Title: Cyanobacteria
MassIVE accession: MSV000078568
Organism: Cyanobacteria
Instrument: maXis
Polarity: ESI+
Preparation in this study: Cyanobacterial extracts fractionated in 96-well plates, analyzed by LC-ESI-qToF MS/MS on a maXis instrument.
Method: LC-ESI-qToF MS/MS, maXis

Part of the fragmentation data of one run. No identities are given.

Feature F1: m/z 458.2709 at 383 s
[121.0626,27],[133.0862,17],[157.0237,17],[191.0065,19],[232.0289,17],[315.1802,100],[316.1841,54],[371.0490,15],[384.0488,16],[426.0521,29],[428.0498,21],[430.0535,24],[441.3218,96],[442.3215,47]

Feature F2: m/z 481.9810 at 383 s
[165.0906,15],[195.0016,18],[209.1174,27],[221.1366,20],[247.2052,14],[291.2276,15],[292.1543,12],[359.2036,37],[444.0877,13],[445.0868,14],[446.0807,20],[479.2708,100],[480.0714,25],[480.2716,75]

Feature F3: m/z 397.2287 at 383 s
[121.0659,21],[165.0889,28],[166.0951,14],[177.0024,13],[177.1103,22],[199.1119,11],[207.1002,20],[228.0127,14],[230.1400,10],[271.1550,100],[272.1615,29],[291.2314,10],[292.2359,11],[362.0830,10]

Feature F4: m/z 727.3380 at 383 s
[282.1473,14],[288.1562,17],[296.1609,13],[324.1549,16],[331.2247,47],[332.2300,12],[375.2502,70],[376.2541,43],[612.3602,50],[613.3646,24],[678.2841,11],[708.3188,28],[710.3212,21],[725.4464,100]

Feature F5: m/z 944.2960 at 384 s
[281.1329,47],[359.1590,50],[377.1695,55],[409.1933,48],[521.2083,35],[675.3077,100],[676.3093,62],[693.3240,32],[707.3327,61],[708.3755,43],[725.3476,86],[876.4055,32],[909.4368,32],[926.4479,55]

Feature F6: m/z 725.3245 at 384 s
[124.0418,4],[133.0861,5],[183.0845,5],[223.0731,5],[249.2088,4],[331.2216,17],[332.2281,5],[375.2499,100],[376.2520,31],[612.3621,33],[613.3662,12],[708.3326,8],[709.3236,12],[710.3280,5]

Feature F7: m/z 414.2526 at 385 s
[121.0648,14],[133.0862,9],[147.0850,7],[165.0949,8],[177.1113,7],[227.1320,16],[247.2088,9],[271.1542,100],[272.1559,30],[334.2398,9],[352.2847,8],[354.2976,9],[397.2945,62],[398.2928,17]

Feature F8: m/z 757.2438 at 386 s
[137.1300,52],[172.0259,54],[295.0925,50],[375.2500,53],[376.2489,50],[391.1816,59],[392.1899,48],[423.2162,100],[517.2151,44],[518.1989,54],[594.2464,48],[643.3270,47],[689.3169,76],[690.3242,51]

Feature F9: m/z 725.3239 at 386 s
[133.0874,2],[139.0802,3],[314.9222,2],[331.2232,13],[342.2522,3],[375.2513,100],[376.2539,31],[419.1818,7],[507.1657,3],[612.3615,15],[612.4191,4],[613.3625,6],[705.5140,3],[710.3124,3]

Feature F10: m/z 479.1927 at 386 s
[95.0887,36],[111.0447,54],[138.9746,39],[153.0970,35],[177.0009,29],[191.1074,30],[195.0009,83],[231.0875,29],[359.2361,32],[374.1792,32],[410.1891,32],[413.2898,29],[476.0334,73],[477.2772,100]

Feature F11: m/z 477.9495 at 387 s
[111.0433,31],[112.0478,16],[165.1272,15],[209.1920,15],[251.0237,32],[253.1697,15],[277.1442,22],[341.2063,19],[347.7851,21],[354.0357,15],[403.3152,16],[406.2696,15],[445.6873,20],[476.0299,100]

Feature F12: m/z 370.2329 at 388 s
[121.0672,11],[165.0896,26],[196.0618,15],[198.0515,13],[227.1268,100],[228.1353,20],[238.0756,11],[275.1129,18],[290.1407,12],[326.1198,12],[331.2243,13],[332.1527,11],[334.1483,12],[368.1252,18]

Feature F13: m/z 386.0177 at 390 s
[167.1402,73],[170.1064,78],[177.1615,69],[181.0895,75],[207.0274,70],[210.0733,75],[233.1761,100],[257.1838,66],[277.1692,88],[296.1637,67],[324.3272,73],[325.1482,69],[328.2231,88],[384.2045,88]

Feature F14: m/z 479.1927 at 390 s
[111.0446,34],[136.9785,17],[181.9500,18],[194.9996,39],[205.1251,16],[341.2014,27],[346.2325,20],[351.1435,17],[392.1524,24],[419.2734,26],[444.0891,18],[445.0778,34],[446.0812,17],[477.2827,100]

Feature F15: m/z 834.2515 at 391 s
[197.0753,10],[242.1727,11],[294.1093,11],[295.1441,11],[337.2129,13],[375.2505,100],[376.2498,36],[434.2671,11],[651.2776,19],[781.8227,11],[798.4043,12],[830.5271,18],[831.5268,19],[832.4924,12]

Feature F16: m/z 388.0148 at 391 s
[149.0191,30],[167.0296,17],[170.1012,16],[276.2027,15],[277.1492,19],[279.1636,15],[279.9320,16],[309.8893,18],[342.6606,19],[354.1138,15],[371.1789,19],[385.2310,16],[385.2862,16],[386.0826,100]

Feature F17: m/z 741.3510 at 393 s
[281.1385,19],[285.1394,20],[331.2255,19],[375.2509,100],[376.2603,37],[377.2488,22],[378.2543,30],[392.2823,20],[393.3589,19],[429.2609,30],[431.2669,33],[435.2968,28],[599.0234,21],[668.8124,19]

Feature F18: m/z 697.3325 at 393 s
[191.0728,72],[200.9489,56],[205.1222,49],[266.9496,51],[276.0903,60],[331.2233,100],[360.2924,58],[369.7007,63],[400.6975,60],[429.2610,74],[479.2103,50],[562.3466,82],[678.4749,51],[680.3234,52]

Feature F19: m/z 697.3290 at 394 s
[131.0887,41],[173.0595,46],[267.1222,42],[288.9301,49],[296.2495,44],[331.2203,53],[390.2597,51],[393.2883,50],[417.2188,43],[463.3114,47],[677.4134,43],[693.4191,100],[694.4215,60],[695.4244,79]

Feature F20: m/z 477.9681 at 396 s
[111.0443,8],[118.0010,6],[129.0533,8],[151.0435,7],[220.1203,6],[243.2085,7],[252.8566,6],[344.0661,6],[418.2617,9],[444.0864,100],[445.0903,17],[446.0826,57],[475.3016,7],[475.4207,7]

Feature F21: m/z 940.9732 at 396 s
[200.2279,11],[305.1411,11],[410.1331,12],[444.0872,75],[445.0914,12],[446.0852,55],[447.0905,18],[448.0872,26],[478.1013,14],[480.0554,78],[481.0526,27],[482.0569,100],[483.0637,24],[484.0573,43]

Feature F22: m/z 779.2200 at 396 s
[107.9657,42],[245.0427,50],[273.1694,43],[315.1945,64],[321.2391,48],[323.2501,55],[385.1982,49],[432.1939,50],[480.0643,73],[480.0941,56],[482.0670,65],[677.2775,100],[678.2722,55],[773.4015,49]

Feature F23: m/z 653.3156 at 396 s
[132.1023,59],[189.1268,77],[298.2464,74],[343.2289,61],[425.1371,61],[433.2121,72],[433.7009,66],[445.6960,65],[451.3257,65],[596.8644,89],[603.4107,59],[611.2515,59],[633.4411,91],[649.4365,100]

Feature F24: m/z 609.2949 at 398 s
[171.1205,56],[191.1436,63],[284.1601,55],[295.2339,55],[299.1649,57],[313.1775,65],[331.2229,100],[397.1420,63],[432.3226,59],[511.8648,66],[532.1484,67],[534.2634,73],[552.2181,71],[607.3647,76]

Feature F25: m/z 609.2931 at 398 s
[145.1154,56],[151.1271,45],[185.1371,48],[243.0386,43],[266.9705,45],[331.2279,77],[343.2409,41],[377.2005,43],[394.1664,57],[405.0167,48],[426.6864,43],[534.2582,100],[545.8087,43],[589.1185,42]

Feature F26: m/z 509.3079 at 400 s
[127.0759,43],[201.0177,12],[256.2272,33],[257.2458,13],[273.2230,13],[339.1614,12],[355.3318,26],[365.3280,13],[366.3130,12],[383.3275,86],[476.0430,15],[483.3600,13],[506.2992,15],[507.3276,100]

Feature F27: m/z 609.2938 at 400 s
[261.0897,68],[270.1990,74],[273.1276,68],[328.1925,82],[360.9066,82],[375.2595,68],[393.2152,80],[412.1640,72],[489.2352,71],[504.2507,80],[539.8288,100],[543.6635,69],[544.2806,71],[582.2234,72]

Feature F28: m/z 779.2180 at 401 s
[133.1042,9],[226.9527,15],[375.2500,100],[376.2520,49],[377.2563,12],[536.1973,11],[677.2849,78],[678.2892,12],[679.2785,16],[751.2981,9],[761.3472,16],[762.4202,16],[763.3450,11],[777.3410,15]

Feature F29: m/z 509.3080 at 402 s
[111.0562,9],[125.0952,8],[238.2302,8],[256.2291,9],[279.1157,9],[338.8834,8],[353.8430,7],[383.3246,23],[421.2179,8],[423.8600,10],[434.2920,9],[447.2958,9],[483.7106,8],[507.3294,100]

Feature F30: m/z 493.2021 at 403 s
[111.0451,100],[112.0488,58],[120.9616,55],[131.0827,56],[133.0859,58],[172.0726,61],[176.9960,57],[195.0038,86],[224.9627,60],[304.1842,65],[359.2271,56],[409.1124,61],[490.2919,54],[490.3634,82]

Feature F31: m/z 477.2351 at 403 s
[111.0500,74],[156.0741,83],[184.0724,77],[260.0559,77],[267.0817,98],[292.2172,100],[333.9967,94],[337.1606,70],[400.0443,74],[402.0758,88],[417.1646,86],[434.2794,82],[446.0997,76],[474.3334,71]

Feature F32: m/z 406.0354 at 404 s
[160.0882,5],[196.0673,13],[197.0728,5],[198.0641,13],[200.0632,6],[238.0761,7],[240.0742,6],[362.0897,6],[364.0923,5],[368.1311,6],[369.1345,5],[370.1279,12],[404.0727,9],[404.1075,100]

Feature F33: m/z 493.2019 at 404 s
[104.9708,18],[111.0446,100],[112.0477,30],[135.9636,17],[136.9933,25],[195.0005,61],[195.9999,33],[219.9856,17],[251.0260,32],[331.1372,23],[424.0730,17],[426.0893,22],[428.0880,18],[430.1466,18]

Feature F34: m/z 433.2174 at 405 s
[105.0707,12],[127.0365,21],[129.0991,12],[163.0067,16],[171.0657,24],[188.1548,12],[194.0502,20],[226.9471,12],[260.1809,13],[358.0649,12],[393.1209,19],[400.0759,100],[430.0947,21],[431.0860,15]

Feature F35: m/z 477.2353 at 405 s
[111.0420,91],[120.0682,53],[127.0321,61],[156.0789,56],[166.0191,54],[176.9959,54],[192.9891,56],[199.0994,55],[234.1265,54],[251.0249,100],[288.9270,54],[320.1467,53],[337.1665,80],[400.0751,64]

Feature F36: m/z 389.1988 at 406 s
[128.9524,45],[131.0896,52],[147.1232,51],[149.0247,99],[214.0561,50],[250.9443,45],[259.1543,45],[263.1520,53],[315.1822,50],[351.1872,47],[369.2408,48],[369.6768,57],[387.1711,53],[387.2503,100]

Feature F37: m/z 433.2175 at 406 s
[135.1160,18],[142.0891,18],[194.0497,33],[194.0827,23],[226.9498,22],[236.0595,40],[294.1423,18],[305.0626,35],[322.0843,24],[358.0674,27],[377.1475,19],[400.0772,100],[401.0734,29],[430.0646,18]

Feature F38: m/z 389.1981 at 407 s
[149.0303,100],[150.0294,53],[197.0495,46],[207.0296,47],[262.1434,51],[306.1247,64],[308.2415,45],[309.1540,49],[327.2863,48],[344.1539,48],[366.9666,51],[386.2253,46],[386.2931,69],[387.2605,59]

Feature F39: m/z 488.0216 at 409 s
[284.0991,9],[293.3321,8],[303.8285,10],[306.2229,11],[327.0927,9],[404.1514,8],[416.1576,13],[450.1321,26],[451.1410,14],[452.1307,42],[454.1317,13],[481.2747,8],[485.2910,13],[486.1106,100]

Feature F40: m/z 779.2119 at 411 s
[332.1835,27],[341.2061,34],[343.2355,28],[345.2431,46],[436.0094,37],[450.1921,60],[691.3008,100],[692.2966,39],[710.2727,30],[753.2966,28],[761.3300,53],[775.3085,27],[776.3284,33],[777.3503,37]

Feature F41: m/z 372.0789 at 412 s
[177.0741,10],[196.0648,12],[233.1157,9],[238.0786,10],[259.1698,12],[274.1044,9],[295.1998,12],[325.3325,10],[330.1739,10],[334.1662,21],[335.1733,9],[336.1688,20],[370.1452,100],[370.3837,13]

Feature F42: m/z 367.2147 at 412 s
[113.0137,46],[115.0577,54],[160.0863,55],[165.0895,95],[187.0336,51],[214.0693,61],[227.1282,46],[282.2180,49],[286.3142,47],[309.2019,100],[310.2072,46],[334.1695,88],[345.2083,47],[367.2198,54]

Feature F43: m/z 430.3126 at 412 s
[141.0598,35],[158.9797,38],[160.9913,87],[226.9494,45],[228.0147,43],[244.1559,39],[248.7979,37],[311.2922,100],[337.0060,41],[355.0521,54],[367.2224,42],[374.2755,40],[396.0444,76],[398.0403,63]

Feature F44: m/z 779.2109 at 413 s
[283.1381,31],[345.2421,73],[450.1903,37],[453.3757,32],[539.6490,33],[677.2806,35],[678.2831,46],[691.3022,100],[692.3215,61],[713.3519,32],[733.3669,58],[751.3225,38],[761.3428,36],[776.2778,32]

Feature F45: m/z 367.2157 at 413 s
[103.0621,59],[142.0830,64],[159.0550,71],[194.0564,55],[249.0930,57],[250.1210,68],[271.1804,68],[303.2711,71],[309.2061,100],[327.1205,65],[328.1055,55],[329.2526,61],[334.1651,93],[338.1943,57]

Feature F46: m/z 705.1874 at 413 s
[158.9646,58],[173.0855,56],[267.1391,52],[310.2023,58],[311.1387,62],[368.2821,57],[389.2533,100],[394.1309,57],[475.4226,56],[570.2945,67],[583.0166,56],[701.3655,66],[703.0001,57],[703.3817,61]

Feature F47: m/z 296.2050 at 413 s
[94.0741,69],[97.0677,72],[128.1096,69],[133.1076,56],[142.0867,100],[144.0704,58],[157.0189,68],[205.1909,55],[223.1716,60],[256.1484,55],[264.1441,73],[277.1436,65],[278.2245,58],[294.2483,84]

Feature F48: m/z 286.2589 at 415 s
[98.0976,44],[105.8993,24],[125.0917,27],[137.1320,35],[145.0632,37],[158.9671,31],[175.9797,35],[207.0592,39],[244.2741,29],[284.2872,31],[284.3313,100]

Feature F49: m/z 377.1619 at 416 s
[122.0989,16],[158.9697,13],[193.1042,13],[203.0674,13],[234.0769,13],[268.1548,13],[285.2245,15],[296.1032,20],[299.1980,14],[301.9594,13],[311.1986,12],[340.1293,13],[373.8000,13],[375.2505,100]

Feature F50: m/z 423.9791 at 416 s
[120.0889,4],[139.0775,4],[171.0888,4],[284.1502,4],[323.2223,4],[349.2388,4],[385.1449,4],[386.0808,81],[387.0892,21],[388.0800,100],[389.0814,27],[390.0775,23],[391.0878,5],[422.0551,4]

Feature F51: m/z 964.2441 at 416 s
[135.0014,62],[413.2213,77],[490.2045,63],[514.2193,61],[528.1783,62],[546.1939,100],[548.2068,83],[691.3190,59],[727.0165,59],[764.3242,66],[864.3213,62],[865.3250,63],[936.4187,95],[946.4199,83]

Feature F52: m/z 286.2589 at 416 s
[109.1032,32],[135.0800,31],[158.1054,31],[160.1334,22],[161.1018,23],[175.1519,27],[203.1837,27],[211.1334,25],[219.9020,34],[220.9359,22],[225.2213,25],[227.1635,21],[265.9275,22],[284.3317,100]

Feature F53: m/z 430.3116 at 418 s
[159.1132,52],[181.1298,52],[226.9525,89],[287.2039,57],[294.9334,86],[311.2959,100],[312.2950,86],[349.6665,51],[367.2505,51],[369.2361,56],[394.3643,54],[427.2442,74],[428.0377,59],[430.3115,74]

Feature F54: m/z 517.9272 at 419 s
[226.9474,10],[251.2109,9],[253.3030,9],[381.1913,10],[478.0469,21],[479.0496,12],[480.0449,100],[481.0516,28],[482.0424,63],[483.0422,11],[484.0687,10],[486.0778,8],[515.2628,15],[516.0204,20]

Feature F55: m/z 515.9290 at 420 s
[164.1591,6],[354.6808,5],[474.1734,6],[478.0476,76],[479.0540,18],[479.1474,6],[479.9753,7],[480.0448,100],[481.0459,35],[482.0407,39],[483.0471,6],[484.0712,10],[499.3585,10],[514.0260,11]

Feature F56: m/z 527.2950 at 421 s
[103.0620,71],[133.0997,67],[163.1079,59],[230.1116,61],[232.1474,67],[233.1277,59],[261.1562,67],[314.8346,63],[369.2317,64],[450.0977,61],[481.1923,74],[486.0633,62],[496.0893,59],[525.3019,100]

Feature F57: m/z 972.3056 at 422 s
[359.1653,40],[608.3116,32],[621.2551,55],[658.3488,39],[689.3701,33],[703.3298,43],[704.3398,57],[706.3294,36],[708.3744,37],[709.3676,38],[721.3422,57],[735.3591,65],[753.3706,100],[754.3758,38]

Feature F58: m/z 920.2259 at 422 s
[183.1191,60],[336.1331,63],[405.0601,60],[434.1949,67],[460.1704,61],[472.1518,73],[597.4108,60],[617.3292,64],[719.2884,100],[755.6455,71],[789.9770,68],[858.3867,71],[902.4511,68],[917.4052,75]

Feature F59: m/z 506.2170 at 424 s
[163.1433,9],[172.0109,9],[230.0056,9],[233.0362,9],[292.1902,17],[293.1905,10],[346.1239,11],[387.6587,11],[396.1630,100],[396.6668,33],[397.1646,21],[397.6653,16],[406.2544,12],[506.2226,13]

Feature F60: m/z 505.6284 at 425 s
[292.1899,21],[301.0914,15],[362.1394,27],[363.1431,15],[371.1399,12],[387.1594,15],[392.2414,18],[393.0564,12],[396.1655,100],[396.6638,32],[397.6634,15],[398.1654,14],[406.2561,34],[407.2637,16]
